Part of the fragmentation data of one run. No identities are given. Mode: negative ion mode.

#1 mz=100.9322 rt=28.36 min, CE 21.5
  57.033		1.5
  62.076		1.2
  100.932		100.0

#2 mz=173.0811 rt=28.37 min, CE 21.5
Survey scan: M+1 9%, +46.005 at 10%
  59.012		5.9
  70.059		17.7
  111.080		64.6
  112.083		3.1
  112.984		6.9
  127.112		3.3
  128.880		2.7
  129.055		4.9
  129.091		5.3
  129.878		15.4
  145.086		2.9
  173.081		100.0

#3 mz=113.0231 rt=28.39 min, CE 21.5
  68.994		100.0

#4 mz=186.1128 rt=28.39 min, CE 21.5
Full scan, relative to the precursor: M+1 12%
  71.105		7.7
  125.096		71.2
  141.904		4.1
  142.095		3.6
  142.897		11.2
  143.070		3.6
  158.892		18.8
  169.086		3.1
  186.113		100.0

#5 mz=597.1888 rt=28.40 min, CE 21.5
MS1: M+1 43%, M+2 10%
  100.932		17.7
  112.984		11.5
  115.919		47.7
  158.974		100.0

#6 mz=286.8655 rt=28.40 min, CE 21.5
  112.984		14.9
  160.888		11.2
  254.875		100.0

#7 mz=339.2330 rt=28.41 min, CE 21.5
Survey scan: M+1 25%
  163.111		4.2
  339.233		100.0

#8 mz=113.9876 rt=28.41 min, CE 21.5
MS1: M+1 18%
  59.049		5.5
  68.937		7.3
  68.941		33.9
  68.994		100.0
  69.998		93.8
  97.930		5.2
  113.988		21.7

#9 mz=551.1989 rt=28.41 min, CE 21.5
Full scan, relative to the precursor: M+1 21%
  68.994		10.4
  70.091		6.1
  112.984		100.0

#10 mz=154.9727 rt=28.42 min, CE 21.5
  58.990		11.4
  60.986		29.6
  68.994		17.9
  112.984		100.0

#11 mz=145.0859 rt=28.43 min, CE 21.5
  70.907		9.2
  83.049		19.4
  99.080		14.5
  99.924		5.9
  100.932		37.6
  101.059		22.2
  101.932		5.5
  115.919		100.0
  116.919		8.1
  145.086		18.4

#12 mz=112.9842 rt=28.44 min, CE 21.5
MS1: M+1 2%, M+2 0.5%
  68.994		100.0
  112.984		9.3

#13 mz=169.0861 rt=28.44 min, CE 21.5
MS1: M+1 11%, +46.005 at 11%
  71.049		6.2
  97.064		10.2
  125.060		6.6
  125.096		100.0
  134.864		6.4
  169.086		46.0

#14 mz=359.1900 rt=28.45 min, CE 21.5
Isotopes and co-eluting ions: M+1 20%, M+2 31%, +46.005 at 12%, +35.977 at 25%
  70.973		100.0
  70.976		16.8
  112.984		38.7
  165.176		17.3
  210.042		17.1
  233.166		60.3
  243.026		18.2
  266.809		20.4
  295.181		24.8

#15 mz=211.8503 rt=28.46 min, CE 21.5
  118.923		13.0
  179.858		100.0
  180.858		43.6
  211.848		15.4

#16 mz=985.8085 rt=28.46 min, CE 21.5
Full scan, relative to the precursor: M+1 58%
  71.082		100.0
  71.086		81.6
  71.089		73.6
  80.015		37.9
  295.744		41.9
  651.075		39.5
  657.201		38.4

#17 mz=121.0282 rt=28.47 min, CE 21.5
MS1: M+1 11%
  70.814		3.1
  70.818		8.1
  94.028		5.9
  121.028		100.0

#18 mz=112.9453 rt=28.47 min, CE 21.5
  68.994		100.0

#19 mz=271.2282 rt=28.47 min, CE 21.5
  70.973		5.9
  112.984		98.1
  271.228		100.0

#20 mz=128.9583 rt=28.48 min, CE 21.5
  71.082		42.7
  71.086		32.0
  71.089		16.9
  85.028		100.0
  101.023		26.9

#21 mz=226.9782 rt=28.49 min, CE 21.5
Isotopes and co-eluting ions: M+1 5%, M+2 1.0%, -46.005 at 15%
  68.994		8.3
  112.984		100.0

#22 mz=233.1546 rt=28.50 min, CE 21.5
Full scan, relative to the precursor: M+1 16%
  59.926		1.0
  97.065		2.5
  112.984		8.1
  116.920		1.4
  137.003		1.4
  138.999		23.9
  157.884		1.3
  159.065		3.0
  159.892		1.9
  188.942		5.2
  200.866		2.2
  200.940		4.5
  201.863		1.6
  201.940		5.0
  233.153		100.0

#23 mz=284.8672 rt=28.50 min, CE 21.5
  112.984		11.1
  158.889		10.5
  252.877		100.0
  284.867		4.2

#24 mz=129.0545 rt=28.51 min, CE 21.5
  53.018		13.5
  61.987		29.9
  85.028		100.0
  101.023		35.6
  129.054		24.4

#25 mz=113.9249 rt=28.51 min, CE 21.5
  59.049		6.0
  68.994		100.0
  69.998		94.2
  113.925		29.8

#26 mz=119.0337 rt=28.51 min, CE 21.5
  52.996		31.8
  57.089		41.4
  61.987		100.0
  71.079		74.7
  71.084		94.3
  71.087		74.2
  88.929		32.5
  100.924		98.9
  101.923		58.7
  119.032		44.8

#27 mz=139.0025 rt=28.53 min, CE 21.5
  50.052		15.0
  83.939		14.5
  95.049		16.5
  96.959		80.5
  111.007		79.2
  139.004		100.0

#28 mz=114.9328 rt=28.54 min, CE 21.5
  68.994		89.6
  71.012		6.6
  71.049		4.8
  71.078		8.9
  71.084		7.0
  71.087		8.7
  97.930		12.3
  99.924		52.6
  114.933		100.0

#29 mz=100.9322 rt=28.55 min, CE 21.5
  57.033		1.5
  57.983		1.4
  83.929		1.3
  100.932		100.0

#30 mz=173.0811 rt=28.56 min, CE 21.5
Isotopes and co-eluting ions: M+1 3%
  59.012		3.6
  70.057		13.1
  70.062		5.4
  76.957		4.3
  78.953		5.6
  111.080		59.0
  112.083		2.7
  112.984		9.5
  127.111		2.8
  128.880		4.6
  129.054		4.1
  129.091		4.6
  129.878		21.7
  173.081		100.0

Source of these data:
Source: Solanum lycopersicum
Instrument: Thermo Q Exactive Plus Orbitrap
Run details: method: C30 reversed phase, negative mode; strain: Moneymaker; material: roots; extract: isopropanol/chloroform/methanol lipid extraction; treatment: control (no waterlogging)
Study: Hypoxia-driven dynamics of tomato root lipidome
